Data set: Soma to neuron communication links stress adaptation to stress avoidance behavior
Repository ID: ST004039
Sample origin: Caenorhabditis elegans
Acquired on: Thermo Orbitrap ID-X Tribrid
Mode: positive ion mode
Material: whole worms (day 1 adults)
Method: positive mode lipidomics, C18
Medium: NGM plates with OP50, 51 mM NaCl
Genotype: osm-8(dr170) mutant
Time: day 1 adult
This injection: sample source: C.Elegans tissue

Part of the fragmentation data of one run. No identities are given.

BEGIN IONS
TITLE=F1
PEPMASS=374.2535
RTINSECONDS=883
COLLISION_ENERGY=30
58.624 596
88.112 999
END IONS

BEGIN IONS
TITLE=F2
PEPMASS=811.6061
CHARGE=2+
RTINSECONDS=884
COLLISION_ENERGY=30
184.073 999
504.344 61
518.360 48
617.553 80
639.532 157
640.540 45
763.524 135
764.528 58
800.619 76
822.597 191
823.601 63
END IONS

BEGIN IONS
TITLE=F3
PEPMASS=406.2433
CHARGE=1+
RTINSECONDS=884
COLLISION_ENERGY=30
53.050 864
78.677 913
97.066 999
103.724 837
114.566 818
171.625 930
END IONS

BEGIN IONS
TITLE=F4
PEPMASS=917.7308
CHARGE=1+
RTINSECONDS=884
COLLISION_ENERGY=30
184.073 999
300.015 62
301.012 113
504.347 61
518.363 119
800.616 113
END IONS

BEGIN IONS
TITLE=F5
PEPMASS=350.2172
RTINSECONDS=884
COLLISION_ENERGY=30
141.980 915
203.797 851
267.147 999
337.802 975
END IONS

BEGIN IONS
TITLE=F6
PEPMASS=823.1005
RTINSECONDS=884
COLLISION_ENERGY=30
86.096 217
146.982 999
617.550 240
618.553 105
639.532 503
640.536 220
763.524 284
764.527 129
END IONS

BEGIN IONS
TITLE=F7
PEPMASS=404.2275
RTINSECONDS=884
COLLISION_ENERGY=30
68.102 428
70.068 433
88.112 999
327.096 489
END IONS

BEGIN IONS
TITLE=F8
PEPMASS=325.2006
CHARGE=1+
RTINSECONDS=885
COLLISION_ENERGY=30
57.115 724
69.399 907
79.056 810
79.606 734
101.216 847
114.241 753
212.149 999
END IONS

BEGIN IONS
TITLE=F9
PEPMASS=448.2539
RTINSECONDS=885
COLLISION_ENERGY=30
56.596 491
68.286 536
82.716 536
87.042 503
88.112 999
90.310 565
119.470 467
228.313 557
252.732 525
END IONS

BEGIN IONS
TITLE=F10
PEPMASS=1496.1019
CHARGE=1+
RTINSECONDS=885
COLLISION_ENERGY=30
162.087 347
311.296 634
361.275 721
603.541 999
605.006 372
824.681 352
906.569 431
1140.643 415
END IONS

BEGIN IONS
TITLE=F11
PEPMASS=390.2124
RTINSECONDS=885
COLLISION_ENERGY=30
54.331 115
66.723 121
149.024 999
167.033 131
172.714 126
END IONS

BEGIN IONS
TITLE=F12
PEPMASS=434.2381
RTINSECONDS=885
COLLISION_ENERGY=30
63.563 771
68.890 861
83.504 794
100.727 999
195.253 835
217.885 883
267.537 871
371.551 850
END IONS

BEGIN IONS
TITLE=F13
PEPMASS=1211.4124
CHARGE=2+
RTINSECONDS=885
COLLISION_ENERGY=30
184.073 999
329.848 44
504.346 110
505.344 43
617.544 68
639.533 187
640.541 69
763.522 217
764.531 95
800.613 165
801.620 50
822.598 339
823.595 165
END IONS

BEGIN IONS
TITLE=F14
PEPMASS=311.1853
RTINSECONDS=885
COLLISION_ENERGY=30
54.473 869
57.016 903
203.797 999
END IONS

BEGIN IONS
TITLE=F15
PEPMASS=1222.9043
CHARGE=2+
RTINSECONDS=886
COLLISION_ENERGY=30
265.540 45
304.372 50
555.135 43
617.550 213
618.556 102
639.531 638
640.533 214
763.523 564
764.526 241
765.535 59
822.599 999
823.604 414
1391.047 59
END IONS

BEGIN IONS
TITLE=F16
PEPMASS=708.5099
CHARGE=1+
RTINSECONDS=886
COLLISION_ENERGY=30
167.887 175
439.206 207
495.266 877
537.408 175
551.327 999
607.393 604
646.521 173
663.450 222
END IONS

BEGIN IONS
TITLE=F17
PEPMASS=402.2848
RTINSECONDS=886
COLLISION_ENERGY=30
52.231 796
56.419 723
60.627 768
79.639 907
88.333 999
97.923 708
152.975 688
170.401 770
281.190 747
END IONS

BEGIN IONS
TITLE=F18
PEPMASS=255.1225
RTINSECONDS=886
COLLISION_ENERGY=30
53.850 970
80.467 999
END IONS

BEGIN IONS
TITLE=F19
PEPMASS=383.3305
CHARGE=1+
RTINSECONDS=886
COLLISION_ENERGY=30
51.476 204
52.333 228
87.194 255
96.388 240
123.435 240
149.606 222
357.908 201
383.333 999
END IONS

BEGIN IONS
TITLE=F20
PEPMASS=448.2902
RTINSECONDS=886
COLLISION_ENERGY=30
50.303 416
54.508 426
69.733 348
88.112 999
251.329 332
END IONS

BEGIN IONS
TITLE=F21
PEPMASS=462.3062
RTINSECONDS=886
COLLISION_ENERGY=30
66.429 972
88.112 995
118.870 928
187.477 999
END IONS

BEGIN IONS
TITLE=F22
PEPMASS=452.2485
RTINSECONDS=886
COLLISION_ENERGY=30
89.060 999
91.990 679
220.805 679
235.061 714
401.126 708
END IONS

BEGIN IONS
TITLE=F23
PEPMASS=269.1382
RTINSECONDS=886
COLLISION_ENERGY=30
84.844 754
130.617 919
141.999 999
END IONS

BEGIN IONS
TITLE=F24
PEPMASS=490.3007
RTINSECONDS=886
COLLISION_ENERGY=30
88.112 999
97.065 764
232.175 685
311.010 653
END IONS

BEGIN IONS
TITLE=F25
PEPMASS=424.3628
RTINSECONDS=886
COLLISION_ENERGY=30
75.056 684
133.086 999
195.865 669
313.901 733
358.391 687
END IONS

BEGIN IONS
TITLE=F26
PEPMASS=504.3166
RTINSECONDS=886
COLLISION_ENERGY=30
122.089 899
143.992 938
337.052 965
341.009 999
END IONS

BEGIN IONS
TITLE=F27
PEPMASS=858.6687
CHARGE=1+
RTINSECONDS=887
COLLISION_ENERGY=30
184.073 999
800.617 78
END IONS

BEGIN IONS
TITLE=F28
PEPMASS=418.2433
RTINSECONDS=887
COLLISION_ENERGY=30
88.112 999
95.102 555
197.137 567
END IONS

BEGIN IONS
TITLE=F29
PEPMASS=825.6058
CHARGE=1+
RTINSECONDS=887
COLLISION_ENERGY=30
184.073 999
END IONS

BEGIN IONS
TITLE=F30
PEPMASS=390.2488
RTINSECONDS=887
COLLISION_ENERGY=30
71.086 95
88.112 118
94.855 82
149.023 999
167.034 160
173.920 91
END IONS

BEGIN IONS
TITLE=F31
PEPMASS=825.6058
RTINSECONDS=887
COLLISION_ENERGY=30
146.982 859
156.200 135
184.074 999
238.244 149
264.851 138
362.198 128
399.307 159
428.049 145
458.053 133
641.537 281
642.541 457
765.542 187
766.537 329
825.611 295
END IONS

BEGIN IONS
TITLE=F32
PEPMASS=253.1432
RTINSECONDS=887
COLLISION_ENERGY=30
59.120 861
76.002 999
103.018 884
167.068 951
END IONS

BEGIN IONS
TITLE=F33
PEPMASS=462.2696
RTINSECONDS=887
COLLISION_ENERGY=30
54.803 624
66.387 544
79.371 478
79.381 544
88.112 999
97.607 556
165.133 568
329.012 517
END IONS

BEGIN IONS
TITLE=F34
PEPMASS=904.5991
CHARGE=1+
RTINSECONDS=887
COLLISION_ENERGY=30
146.982 992
184.073 323
210.034 166
479.684 209
617.547 389
632.507 175
639.533 736
763.527 586
822.599 999
END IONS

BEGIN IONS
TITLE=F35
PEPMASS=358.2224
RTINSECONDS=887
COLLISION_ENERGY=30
88.112 999
172.901 485
229.303 561
END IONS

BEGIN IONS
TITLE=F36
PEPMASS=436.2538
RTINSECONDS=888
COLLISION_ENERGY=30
97.065 211
149.023 999
167.034 365
168.908 165
272.204 157
END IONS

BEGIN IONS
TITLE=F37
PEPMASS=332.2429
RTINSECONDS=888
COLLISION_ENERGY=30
69.047 591
88.112 999
145.140 536
169.087 617
217.226 577
END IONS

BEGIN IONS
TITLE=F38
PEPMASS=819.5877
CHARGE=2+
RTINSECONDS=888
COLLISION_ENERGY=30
242.572 371
504.345 879
518.361 999
519.369 402
524.527 370
617.552 579
922.972 392
END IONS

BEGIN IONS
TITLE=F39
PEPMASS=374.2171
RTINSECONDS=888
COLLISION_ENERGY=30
74.097 702
88.112 999
102.128 870
107.131 696
201.149 671
281.758 649
END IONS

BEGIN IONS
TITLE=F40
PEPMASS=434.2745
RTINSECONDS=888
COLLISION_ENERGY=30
71.929 356
88.112 999
125.428 412
END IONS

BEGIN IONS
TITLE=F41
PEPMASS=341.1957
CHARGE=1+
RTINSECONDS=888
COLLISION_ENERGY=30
52.102 854
57.498 848
59.496 826
106.508 830
124.013 999
147.651 868
185.942 881
192.413 802
END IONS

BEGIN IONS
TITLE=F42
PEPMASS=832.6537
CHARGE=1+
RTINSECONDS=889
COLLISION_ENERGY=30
184.073 999
705.943 83
774.597 93
821.184 80
END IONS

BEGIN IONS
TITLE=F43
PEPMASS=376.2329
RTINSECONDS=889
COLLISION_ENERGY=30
52.691 707
82.334 984
88.112 999
101.125 841
109.582 761
122.277 914
END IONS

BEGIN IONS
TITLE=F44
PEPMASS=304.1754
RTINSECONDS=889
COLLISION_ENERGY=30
152.863 955
171.555 852
237.390 999
END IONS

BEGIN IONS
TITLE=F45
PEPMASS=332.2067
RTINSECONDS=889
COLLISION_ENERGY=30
57.760 715
58.966 746
62.803 999
120.786 963
163.640 788
177.184 874
179.751 840
186.638 843
END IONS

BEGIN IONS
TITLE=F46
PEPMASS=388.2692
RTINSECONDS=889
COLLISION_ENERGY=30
59.060 259
85.033 244
86.968 212
88.112 999
END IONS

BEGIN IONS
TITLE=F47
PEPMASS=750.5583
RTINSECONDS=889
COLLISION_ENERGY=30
88.112 999
164.008 110
352.118 43
609.523 74
707.498 145
END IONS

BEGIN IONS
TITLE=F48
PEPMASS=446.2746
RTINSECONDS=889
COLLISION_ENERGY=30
81.756 441
88.057 406
88.112 999
212.501 406
333.573 512
413.757 439
END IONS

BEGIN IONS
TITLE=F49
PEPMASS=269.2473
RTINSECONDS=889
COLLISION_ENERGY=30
104.992 931
204.256 997
213.426 999
253.094 878
END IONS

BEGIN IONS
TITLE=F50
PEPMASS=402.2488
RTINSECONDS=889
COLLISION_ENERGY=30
76.953 474
88.112 999
102.128 979
121.992 502
145.193 509
286.897 580
END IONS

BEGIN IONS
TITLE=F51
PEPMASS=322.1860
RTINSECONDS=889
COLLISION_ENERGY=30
69.820 844
84.816 945
94.247 855
243.774 999
END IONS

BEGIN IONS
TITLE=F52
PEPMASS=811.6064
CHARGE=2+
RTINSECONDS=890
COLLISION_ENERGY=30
184.073 999
222.014 45
504.344 44
639.532 65
763.520 52
822.590 52
END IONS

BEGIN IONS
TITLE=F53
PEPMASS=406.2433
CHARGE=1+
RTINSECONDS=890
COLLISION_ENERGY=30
88.112 999
96.019 749
99.044 835
END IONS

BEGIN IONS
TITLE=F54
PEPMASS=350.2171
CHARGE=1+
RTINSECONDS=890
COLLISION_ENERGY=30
83.063 999
115.076 918
121.096 999
191.968 897
END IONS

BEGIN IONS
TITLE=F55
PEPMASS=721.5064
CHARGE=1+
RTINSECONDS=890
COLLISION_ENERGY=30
108.164 824
125.005 999
282.082 949
327.620 907
466.368 943
END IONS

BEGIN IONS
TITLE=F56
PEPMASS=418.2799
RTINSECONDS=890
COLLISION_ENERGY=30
58.986 498
62.971 426
74.097 523
88.112 999
102.127 497
231.793 494
252.934 351
END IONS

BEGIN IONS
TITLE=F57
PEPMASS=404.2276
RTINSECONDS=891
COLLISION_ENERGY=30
64.015 274
65.029 305
70.940 288
88.112 999
103.919 280
131.846 301
390.904 382
END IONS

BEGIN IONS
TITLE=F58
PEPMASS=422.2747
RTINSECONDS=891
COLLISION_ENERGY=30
53.751 803
59.060 779
88.524 841
164.300 994
244.017 898
348.821 999
END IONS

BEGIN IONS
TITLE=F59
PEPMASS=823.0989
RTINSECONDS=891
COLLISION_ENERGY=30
86.096 226
146.982 999
617.551 240
618.553 104
639.532 525
640.535 233
763.525 245
764.527 121
END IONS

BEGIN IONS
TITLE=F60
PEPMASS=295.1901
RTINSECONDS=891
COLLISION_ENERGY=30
52.553 884
87.821 999
97.304 760
END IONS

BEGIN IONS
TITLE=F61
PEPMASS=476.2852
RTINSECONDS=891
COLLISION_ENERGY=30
81.601 577
88.112 999
108.898 596
138.731 532
215.882 603
314.616 578
END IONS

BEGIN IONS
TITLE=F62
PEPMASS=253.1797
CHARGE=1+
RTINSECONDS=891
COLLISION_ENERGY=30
65.102 879
72.633 990
80.324 999
108.366 818
136.283 787
231.071 840
END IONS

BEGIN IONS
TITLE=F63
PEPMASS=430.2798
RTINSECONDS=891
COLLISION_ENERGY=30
70.223 288
87.376 312
88.112 999
316.097 322
END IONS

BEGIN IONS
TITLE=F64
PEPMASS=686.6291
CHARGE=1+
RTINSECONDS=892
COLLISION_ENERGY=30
97.085 789
98.305 850
331.699 999
END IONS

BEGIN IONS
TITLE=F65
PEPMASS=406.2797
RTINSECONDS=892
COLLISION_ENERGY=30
52.826 611
56.749 674
58.356 586
60.055 695
84.320 660
88.112 999
213.325 639
END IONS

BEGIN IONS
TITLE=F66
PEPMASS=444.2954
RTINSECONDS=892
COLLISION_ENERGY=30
59.061 681
72.887 337
88.112 999
140.954 424
314.857 312
END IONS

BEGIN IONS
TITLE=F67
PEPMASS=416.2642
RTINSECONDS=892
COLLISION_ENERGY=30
88.112 999
123.117 282
134.837 291
225.856 277
226.801 250
243.769 269
261.200 283
337.767 355
END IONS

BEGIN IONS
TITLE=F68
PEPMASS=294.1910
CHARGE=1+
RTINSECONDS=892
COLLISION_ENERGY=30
58.448 919
72.253 999
END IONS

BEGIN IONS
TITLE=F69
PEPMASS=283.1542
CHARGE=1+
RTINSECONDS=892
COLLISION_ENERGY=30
52.447 850
60.924 774
101.975 756
155.881 999
END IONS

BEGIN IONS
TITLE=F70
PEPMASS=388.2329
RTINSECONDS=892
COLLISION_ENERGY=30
51.147 117
75.276 150
88.112 999
100.563 132
181.288 131
240.882 139
END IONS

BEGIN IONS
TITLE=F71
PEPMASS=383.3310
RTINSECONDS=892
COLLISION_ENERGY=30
60.307 174
77.786 212
88.112 253
97.554 194
101.220 175
160.691 185
174.518 201
360.392 182
383.331 999
END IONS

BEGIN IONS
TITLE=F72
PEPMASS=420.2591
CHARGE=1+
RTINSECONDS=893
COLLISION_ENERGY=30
59.060 990
62.987 814
88.112 909
99.044 999
166.082 684
276.077 773
296.733 702
333.281 693
END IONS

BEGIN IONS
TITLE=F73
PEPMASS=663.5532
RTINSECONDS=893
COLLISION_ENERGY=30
439.203 270
495.266 999
496.267 137
551.328 529
552.329 96
607.392 205
608.401 40
663.562 264
END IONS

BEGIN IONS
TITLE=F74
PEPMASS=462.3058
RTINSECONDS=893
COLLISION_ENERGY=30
52.045 292
59.060 581
88.112 999
97.065 396
102.128 757
127.074 349
END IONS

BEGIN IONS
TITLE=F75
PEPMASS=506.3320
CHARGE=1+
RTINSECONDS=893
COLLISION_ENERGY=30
88.111 999
136.902 443
260.791 423
346.151 673
391.957 418
495.571 482
END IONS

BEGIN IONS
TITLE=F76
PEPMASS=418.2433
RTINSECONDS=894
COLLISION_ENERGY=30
52.187 324
59.060 411
88.112 999
97.065 343
179.323 350
194.747 310
END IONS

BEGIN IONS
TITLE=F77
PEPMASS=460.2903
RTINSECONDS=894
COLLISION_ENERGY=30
59.060 414
70.880 251
81.959 279
88.112 749
89.029 260
102.128 560
119.086 843
159.065 999
207.898 273
318.919 265
383.316 539
END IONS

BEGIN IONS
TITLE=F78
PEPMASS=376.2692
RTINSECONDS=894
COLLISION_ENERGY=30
60.060 311
82.984 284
88.112 999
123.081 298
END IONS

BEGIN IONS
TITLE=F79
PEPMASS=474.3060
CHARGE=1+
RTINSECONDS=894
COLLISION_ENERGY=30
52.117 267
54.599 272
84.379 270
88.112 999
102.128 293
103.154 301
196.527 273
END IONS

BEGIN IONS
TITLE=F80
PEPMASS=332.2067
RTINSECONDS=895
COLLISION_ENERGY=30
54.993 500
60.964 512
77.064 533
88.112 999
97.978 511
116.064 524
188.843 562
226.281 552
296.728 501
END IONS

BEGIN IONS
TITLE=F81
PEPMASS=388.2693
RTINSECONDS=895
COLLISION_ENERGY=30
74.096 207
88.112 999
123.080 221
128.997 184
END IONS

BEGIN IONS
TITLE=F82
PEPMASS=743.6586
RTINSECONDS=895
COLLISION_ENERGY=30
88.112 999
89.116 137
308.179 40
603.534 201
END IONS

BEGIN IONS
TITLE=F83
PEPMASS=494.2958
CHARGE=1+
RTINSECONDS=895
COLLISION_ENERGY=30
53.046 691
59.060 768
97.064 999
100.862 745
422.128 821
END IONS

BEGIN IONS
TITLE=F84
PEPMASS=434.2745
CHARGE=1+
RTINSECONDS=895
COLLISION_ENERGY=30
67.080 507
88.112 999
135.067 452
181.090 441
217.160 460
END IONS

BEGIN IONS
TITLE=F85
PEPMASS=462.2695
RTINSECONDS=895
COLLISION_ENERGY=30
61.294 416
88.112 999
102.128 832
105.719 290
181.419 319
END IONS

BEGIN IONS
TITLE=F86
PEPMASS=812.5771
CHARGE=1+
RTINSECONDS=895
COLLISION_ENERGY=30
85.101 65
120.965 126
184.073 999
222.013 821
591.571 86
END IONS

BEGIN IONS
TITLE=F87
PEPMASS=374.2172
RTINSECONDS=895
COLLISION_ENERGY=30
50.902 238
57.006 260
68.338 261
88.112 999
END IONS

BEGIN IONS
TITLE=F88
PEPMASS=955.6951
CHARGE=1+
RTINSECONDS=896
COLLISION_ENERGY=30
105.408 267
112.778 292
150.327 278
156.396 282
172.415 370
198.053 585
342.754 310
638.609 999
END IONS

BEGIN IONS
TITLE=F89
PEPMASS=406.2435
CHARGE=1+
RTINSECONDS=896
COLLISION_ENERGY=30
88.112 999
97.101 358
102.128 364
168.947 368
191.172 324
END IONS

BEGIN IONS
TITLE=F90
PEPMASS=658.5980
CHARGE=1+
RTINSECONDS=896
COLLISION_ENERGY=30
89.060 999
133.086 907
177.112 254
264.191 231
END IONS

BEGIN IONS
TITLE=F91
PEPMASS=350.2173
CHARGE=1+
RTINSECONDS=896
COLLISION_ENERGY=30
87.470 999
98.282 777
134.432 794
END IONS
